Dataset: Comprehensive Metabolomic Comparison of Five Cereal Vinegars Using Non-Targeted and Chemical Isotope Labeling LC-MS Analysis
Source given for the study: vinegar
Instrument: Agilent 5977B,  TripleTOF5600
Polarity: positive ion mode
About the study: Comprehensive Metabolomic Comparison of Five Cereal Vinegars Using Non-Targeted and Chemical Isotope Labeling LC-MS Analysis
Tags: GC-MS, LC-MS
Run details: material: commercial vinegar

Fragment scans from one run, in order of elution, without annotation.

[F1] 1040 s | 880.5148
101.069 = 125
169.131 = 150
197.123 = 154
197.138 = 104
198.092 = 55
199.068 = 55
245.189 = 76
353.172 = 198
395.171 = 39
422.195 = 247
422.229 = 40
440.205 = 249
440.217 = 41
441.284 = 188
441.311 = 516
519.235 = 69
519.277 = 103
528.343 = 156
608.317 = 120
608.341 = 234
618.319 = 193
636.324 = 902
636.361 = 76
749.366 = 80
749.391 = 124
749.434 = 999
862.493 = 354
862.525 = 57

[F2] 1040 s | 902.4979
771.372 = 36
789.422 = 113
902.502 = 999

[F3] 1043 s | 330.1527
91.057 = 72
98.984 = 854
118.922 = 385
153.069 = 376
209.121 = 330
269.130 = 374
270.120 = 580
270.137 = 999

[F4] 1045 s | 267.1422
78.043 = 63
103.050 = 218
104.062 = 146
120.082 = 919
121.083 = 999
149.059 = 131
156.894 = 380
193.098 = 99
193.109 = 174

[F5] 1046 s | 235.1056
55.934 = 79
56.967 = 159
57.074 = 106
67.934 = 58
72.939 = 120
77.041 = 215
84.958 = 97
91.053 = 137
98.975 = 105
103.057 = 36
105.034 = 223
115.054 = 188
130.899 = 311
130.908 = 102
134.894 = 163
148.905 = 999
152.897 = 43
179.104 = 422
193.907 = 683

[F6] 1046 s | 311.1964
73.046 = 51
97.103 = 59
120.080 = 999
131.085 = 68
191.003 = 212
192.104 = 744
194.115 = 138
207.034 = 281
220.084 = 118
221.083 = 470
266.153 = 226

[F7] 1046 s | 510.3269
81.072 = 33
109.102 = 38
125.095 = 81
155.104 = 999
173.115 = 334
277.215 = 396
294.048 = 249
295.240 = 125
299.140 = 126

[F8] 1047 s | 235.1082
51.025 = 38
55.933 = 40
57.072 = 299
57.076 = 80
67.938 = 174
71.956 = 90
72.938 = 361
77.040 = 394
81.074 = 143
84.082 = 97
84.962 = 609
91.060 = 50
98.977 = 631
105.028 = 108
110.977 = 223
130.897 = 756
134.892 = 276
148.910 = 999
158.907 = 67
159.075 = 267
164.898 = 271
166.916 = 341
176.017 = 70
179.101 = 460
180.896 = 355
199.125 = 224
217.121 = 156
217.132 = 78

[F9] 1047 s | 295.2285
55.937 = 207
67.056 = 111
72.938 = 174
73.050 = 116
77.037 = 80
81.073 = 123
83.080 = 165
84.961 = 251
92.056 = 87
98.976 = 135
109.094 = 47
127.867 = 462
143.863 = 272
144.863 = 218
145.039 = 55
148.959 = 166
151.116 = 223
163.037 = 116
163.115 = 174
191.006 = 502
199.028 = 128
201.044 = 257
207.037 = 999
207.825 = 65
207.838 = 131
212.830 = 132
217.046 = 267
277.218 = 227

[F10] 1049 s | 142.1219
51.943 = 63
55.937 = 521
55.964 = 125
56.945 = 999
68.934 = 73
70.067 = 55
71.931 = 195
72.938 = 241
72.943 = 37
124.074 = 49

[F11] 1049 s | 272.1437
77.039 = 25
84.960 = 60
107.053 = 39
123.041 = 83
151.052 = 46
156.888 = 94
166.067 = 24
167.071 = 248
178.070 = 38
186.900 = 38
203.077 = 27
215.086 = 14
242.096 = 219
243.098 = 29
243.111 = 175
244.126 = 117
256.111 = 217
272.141 = 999

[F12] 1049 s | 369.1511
139.078 = 56
149.023 = 29
238.999 = 365
369.153 = 999

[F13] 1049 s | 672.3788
145.045 = 338
149.134 = 506
151.110 = 55
155.105 = 166
163.060 = 498
165.129 = 57
173.122 = 59
177.129 = 368
195.134 = 999
203.117 = 254
213.151 = 455
249.147 = 281
261.148 = 144
277.224 = 764
295.209 = 237
295.227 = 628
313.230 = 394
313.245 = 489
325.111 = 498
339.183 = 410
357.180 = 168
421.271 = 91
519.243 = 203

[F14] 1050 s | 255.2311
65.040 = 87
71.086 = 39
77.041 = 136
78.047 = 151
79.059 = 131
91.053 = 44
105.033 = 64
105.072 = 79
107.050 = 385
110.068 = 49
115.052 = 67
123.044 = 258
131.050 = 71
132.906 = 107
133.060 = 54
135.076 = 72
151.036 = 67
152.036 = 115
154.069 = 77
161.096 = 118
163.070 = 119
163.075 = 149
167.070 = 999
180.072 = 62
182.888 = 84
195.088 = 43
195.112 = 43
199.147 = 66

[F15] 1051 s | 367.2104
127.887 = 17
141.066 = 52
142.074 = 35
149.015 = 36
149.025 = 46
193.001 = 61
215.098 = 134
239.147 = 46
303.157 = 80
321.162 = 132
367.210 = 999

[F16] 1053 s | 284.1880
55.056 = 34
55.938 = 137
77.039 = 301
84.958 = 84
84.966 = 84
86.094 = 42
105.034 = 428
113.965 = 49
128.956 = 104
149.058 = 999
157.028 = 57
162.099 = 117
162.918 = 292
178.907 = 184
197.012 = 257
224.910 = 69
242.915 = 143
267.010 = 75

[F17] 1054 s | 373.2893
73.048 = 370
75.043 = 63
86.095 = 63
87.101 = 38
133.016 = 52
178.963 = 76
180.962 = 55
186.173 = 34
190.999 = 63
193.001 = 31
224.932 = 99
250.963 = 136
250.986 = 230
251.966 = 65
252.964 = 414
266.987 = 59
267.007 = 226
267.025 = 70
267.996 = 215
268.996 = 999
282.043 = 30
283.053 = 175
287.004 = 38
356.127 = 43
357.067 = 574

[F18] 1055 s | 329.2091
70.068 = 181
80.975 = 81
86.095 = 184
98.985 = 999
128.053 = 41
144.103 = 216
144.115 = 130
174.995 = 48

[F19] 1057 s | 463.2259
144.075 = 69
144.084 = 134
145.084 = 179
168.080 = 144
170.057 = 242
172.076 = 49
173.076 = 195
196.074 = 611
197.084 = 534
211.093 = 54
239.088 = 204
311.153 = 101
311.170 = 131
342.007 = 206
367.183 = 999

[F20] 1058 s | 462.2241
143.073 = 234
144.080 = 283
168.071 = 136
168.084 = 250
169.075 = 329
170.061 = 187
172.075 = 544
180.083 = 218
195.084 = 66
196.075 = 999
209.105 = 68
210.081 = 68
222.088 = 70
238.090 = 302
249.094 = 224
274.113 = 173
310.144 = 141
324.167 = 289
336.171 = 202
342.187 = 87
378.170 = 61
378.181 = 61
378.190 = 126
398.196 = 126
408.180 = 95
408.201 = 334
426.215 = 426
444.202 = 133

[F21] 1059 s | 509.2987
86.096 = 54
95.090 = 85
135.120 = 68
231.080 = 443
275.173 = 97
275.198 = 369
275.214 = 194
277.213 = 97
279.055 = 146
293.205 = 999
311.220 = 360
347.257 = 54
509.304 = 395

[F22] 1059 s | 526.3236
107.085 = 31
129.057 = 51
145.105 = 72
155.103 = 56
205.090 = 193
275.198 = 552
293.210 = 999
311.221 = 914
347.222 = 56

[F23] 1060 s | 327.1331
77.040 = 136
80.973 = 186
98.984 = 999
151.055 = 120
152.062 = 559
153.071 = 217
168.056 = 254
174.990 = 191
175.014 = 55
212.857 = 60
215.026 = 272
228.092 = 210
229.099 = 47
233.044 = 47
233.061 = 31
237.057 = 32
251.042 = 327
327.137 = 354

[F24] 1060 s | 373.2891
73.049 = 352
75.045 = 45
86.098 = 67
87.101 = 38
149.045 = 80
178.968 = 47
185.166 = 63
186.174 = 41
192.002 = 37
207.014 = 71
224.929 = 88
224.941 = 54
249.987 = 45
250.968 = 167
250.986 = 195
251.962 = 50
252.964 = 434
265.023 = 43
266.998 = 462
267.993 = 105
268.011 = 42
268.997 = 999
270.968 = 58
281.046 = 47
283.049 = 223
287.010 = 66
328.079 = 51
357.066 = 548

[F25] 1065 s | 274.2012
51.029 = 30
77.042 = 186
95.004 = 110
119.085 = 31
154.079 = 140
171.035 = 111
173.053 = 112
201.033 = 160
201.047 = 999

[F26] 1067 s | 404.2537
70.067 = 427
86.098 = 56
120.081 = 240
160.133 = 162
183.147 = 72
217.130 = 235
245.127 = 161
257.185 = 999
404.254 = 307

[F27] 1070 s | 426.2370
186.925 = 10
262.149 = 74
279.164 = 57
315.182 = 108
335.163 = 21
335.186 = 237
426.242 = 999

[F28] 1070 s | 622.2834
142.032 = 31
147.125 = 78
162.019 = 82
179.046 = 138
179.052 = 17
255.169 = 41
297.179 = 111
315.192 = 57
479.273 = 113
622.286 = 999

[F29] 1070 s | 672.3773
131.087 = 242
163.114 = 270
195.134 = 480
213.144 = 231
277.199 = 440
277.215 = 792
285.161 = 89
295.230 = 999
303.144 = 368
321.173 = 95
357.201 = 399
393.292 = 629
519.249 = 241

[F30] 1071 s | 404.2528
70.068 = 429
86.098 = 32
120.080 = 291
160.136 = 221
183.146 = 58
217.060 = 51
217.130 = 223
245.131 = 166
257.188 = 999
261.037 = 46
363.108 = 65
386.098 = 45

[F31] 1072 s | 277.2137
55.937 = 254
57.072 = 235
67.061 = 232
84.961 = 588
91.050 = 541
93.074 = 164
112.994 = 181
120.052 = 186
127.863 = 472
131.087 = 260
131.896 = 260
140.917 = 202
144.866 = 273
149.022 = 484
156.885 = 213
157.889 = 178
174.006 = 149
179.106 = 682
194.857 = 316
194.927 = 316
194.941 = 158
203.147 = 161
217.861 = 167
218.006 = 167
221.117 = 505
235.162 = 174
235.168 = 261
235.178 = 999

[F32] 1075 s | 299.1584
73.047 = 52
128.053 = 40
130.065 = 41
131.067 = 57
144.076 = 141
155.069 = 58
156.894 = 85
170.069 = 42
172.090 = 122
182.056 = 68
183.061 = 97
190.999 = 57
191.025 = 40
192.994 = 130
194.985 = 50
203.003 = 41
207.014 = 166
207.035 = 82
209.023 = 103
248.992 = 141
249.989 = 113
250.986 = 714
265.022 = 169
266.992 = 64
267.019 = 570
281.053 = 136
283.049 = 999
285.033 = 48

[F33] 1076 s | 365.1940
84.957 = 52
365.195 = 999

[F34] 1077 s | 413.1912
167.065 = 7
189.014 = 30
301.143 = 155
357.219 = 31
413.189 = 999

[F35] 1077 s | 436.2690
124.039 = 132
136.081 = 163
149.024 = 999
167.041 = 180
171.106 = 122
249.156 = 73
269.183 = 38
395.058 = 139
436.266 = 226

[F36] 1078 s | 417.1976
72.081 = 11
86.098 = 48
92.051 = 12
160.134 = 142
185.161 = 232
213.160 = 126
295.085 = 168
295.104 = 44
296.069 = 67
313.111 = 69
355.141 = 24
367.076 = 149
385.069 = 197
385.097 = 208
399.092 = 235
400.347 = 104
417.201 = 999

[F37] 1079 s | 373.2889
73.049 = 239
74.046 = 36
75.044 = 104
133.016 = 48
147.063 = 34
148.062 = 51
151.043 = 34
191.011 = 39
192.979 = 40
207.001 = 108
209.032 = 63
222.927 = 31
223.936 = 84
224.933 = 85
250.976 = 331
251.965 = 79
252.962 = 373
265.019 = 80
267.008 = 459
267.999 = 151
268.996 = 999
283.047 = 175
287.008 = 71
355.080 = 79
357.070 = 716

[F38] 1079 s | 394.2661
149.023 = 279
211.974 = 999

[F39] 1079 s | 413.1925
189.007 = 90
279.216 = 34
301.144 = 214
359.236 = 10
413.190 = 999

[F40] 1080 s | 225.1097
70.960 = 31
73.046 = 50
135.009 = 43
160.951 = 38
162.961 = 38
164.969 = 173
166.977 = 48
191.016 = 131
192.008 = 62
192.999 = 741
197.095 = 31
209.029 = 999
211.009 = 43

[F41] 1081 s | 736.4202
120.078 = 65
173.128 = 465
201.127 = 250
274.121 = 293
292.126 = 302
299.166 = 204
395.289 = 468
405.214 = 119
474.203 = 385
474.254 = 385
577.325 = 424
587.308 = 999
605.323 = 913
623.268 = 294
623.293 = 441
736.413 = 328

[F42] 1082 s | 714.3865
70.071 = 75
120.079 = 319
217.094 = 231
229.153 = 999
262.110 = 362
309.147 = 295
441.209 = 423
486.227 = 493
583.302 = 216
696.350 = 118
697.307 = 236
697.353 = 739

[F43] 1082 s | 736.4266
205.100 = 328
274.101 = 189
569.312 = 136
623.277 = 999

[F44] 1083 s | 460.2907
84.044 = 544
102.059 = 68
121.110 = 74
130.047 = 658
147.120 = 122
148.059 = 366
151.115 = 123
165.130 = 86
181.069 = 45
207.133 = 96
277.205 = 334
277.218 = 745
277.231 = 111
295.220 = 603
295.236 = 144
296.186 = 115
424.265 = 999
442.274 = 844

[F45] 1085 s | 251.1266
55.059 = 165
55.938 = 382
56.968 = 134
59.053 = 307
74.929 = 38
77.040 = 39
79.058 = 158
80.970 = 240
84.962 = 430
98.983 = 999
109.102 = 93
119.086 = 48
128.948 = 252
132.901 = 256
146.917 = 108
147.858 = 108
149.019 = 325
149.026 = 163
159.013 = 336
168.914 = 58
168.940 = 231
179.085 = 119
184.997 = 121
191.861 = 123
191.940 = 61
195.103 = 186
204.840 = 127
223.130 = 199

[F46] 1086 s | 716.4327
199.177 = 55
211.138 = 19
211.150 = 19
217.137 = 90
245.122 = 62
358.200 = 77
358.212 = 124
438.265 = 110
471.315 = 85
716.432 = 999

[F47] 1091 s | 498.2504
67.059 = 77
147.114 = 76
156.084 = 117
173.134 = 164
221.138 = 278
238.928 = 145
253.185 = 149
263.173 = 202
269.188 = 51
281.190 = 274
299.208 = 270
317.211 = 999
335.224 = 742
480.234 = 137
498.257 = 591

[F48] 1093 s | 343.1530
55.020 = 107
57.072 = 27
73.026 = 31
101.023 = 204
141.989 = 43
152.063 = 89
182.897 = 97
343.152 = 999

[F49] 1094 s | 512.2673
91.057 = 71
97.065 = 73
147.079 = 180
171.121 = 65
175.142 = 33
179.046 = 66
195.142 = 276
246.983 = 117
265.181 = 121
265.199 = 322
277.219 = 41
283.183 = 291
283.212 = 999
283.241 = 125
295.226 = 127
301.200 = 429
301.219 = 859
319.222 = 177
319.233 = 221
494.270 = 165
512.261 = 896

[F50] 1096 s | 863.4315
120.086 = 50
229.151 = 248
249.119 = 115
259.102 = 59
316.140 = 32
359.158 = 104
387.163 = 269
534.253 = 84
617.299 = 192
635.255 = 69
635.281 = 999
635.318 = 276
845.385 = 53
845.443 = 159
845.457 = 265
863.430 = 214

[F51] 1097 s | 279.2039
65.041 = 40
93.034 = 38
121.028 = 91
149.023 = 999
201.045 = 144
